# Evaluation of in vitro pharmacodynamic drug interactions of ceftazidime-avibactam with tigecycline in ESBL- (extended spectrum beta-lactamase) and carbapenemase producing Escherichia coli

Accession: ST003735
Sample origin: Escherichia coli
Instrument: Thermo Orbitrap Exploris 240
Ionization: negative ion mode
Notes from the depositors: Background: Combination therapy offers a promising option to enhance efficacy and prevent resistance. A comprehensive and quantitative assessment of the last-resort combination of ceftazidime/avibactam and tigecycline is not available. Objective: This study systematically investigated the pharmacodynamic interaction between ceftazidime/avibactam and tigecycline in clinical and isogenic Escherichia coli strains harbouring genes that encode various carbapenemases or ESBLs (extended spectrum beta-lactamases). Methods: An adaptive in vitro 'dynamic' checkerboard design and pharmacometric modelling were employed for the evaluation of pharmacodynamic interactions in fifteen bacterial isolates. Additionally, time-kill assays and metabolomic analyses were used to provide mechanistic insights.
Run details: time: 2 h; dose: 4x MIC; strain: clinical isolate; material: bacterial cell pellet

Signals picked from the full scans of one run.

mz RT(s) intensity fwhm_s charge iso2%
172.9582 161 1.4e5 85 - -
131.0365 161 9.5e4 3 - -
202.1087 161 7.3e4 11 - -
61.0182 163 2.2e6 5 - -
186.0788 163 1.1e5 3 - -
157.0523 163 9.7e4 3 - -
159.0680 163 9.4e4 2 - -
196.9946 163 7.2e4 93 - -
145.0522 164 1.1e5 4 - -
112.9858 164 1.3e5 292 - -
403.1842 165 1.8e6 11 1 -
376.1653 165 1.4e6 10 1 32
340.1883 166 2.3e6 11 1 2
303.0837 166 7.4e4 6 - -
73.0296 166 1.1e6 29 - -
136.8634 166 1.7e5 6 - -
121.0297 167 2.4e6 5 1 -
171.0680 167 2.2e5 6 - -
157.0523 167 1.6e5 6 - -
163.0628 167 1.5e5 4 - -
213.0897 167 1.0e5 9 - -
225.0897 167 9.9e4 6 - -
172.0632 167 8.7e4 11 - -
175.0628 167 8.2e4 12 - -
210.0787 167 7.5e4 7 - -
293.0520 167 3.6e5 7 - -
379.1016 167 2.4e5 6 1 -
220.0091 167 1.9e5 10 - -
309.0260 167 1.8e5 7 1 -
217.0345 167 1.4e5 9 - -
232.9299 168 9.3e4 10 - -
109.0409 169 4.7e5 4 - -
107.0365 169 3.1e5 4 - -
132.0569 169 2.5e5 4 - -
145.0522 169 2.5e5 2 - -
130.0413 169 1.9e5 3 - -
171.0082 169 1.7e5 9 - -
186.0788 169 1.7e5 7 - -
92.0255 169 1.6e5 4 - -
159.0679 169 1.6e5 6 - -
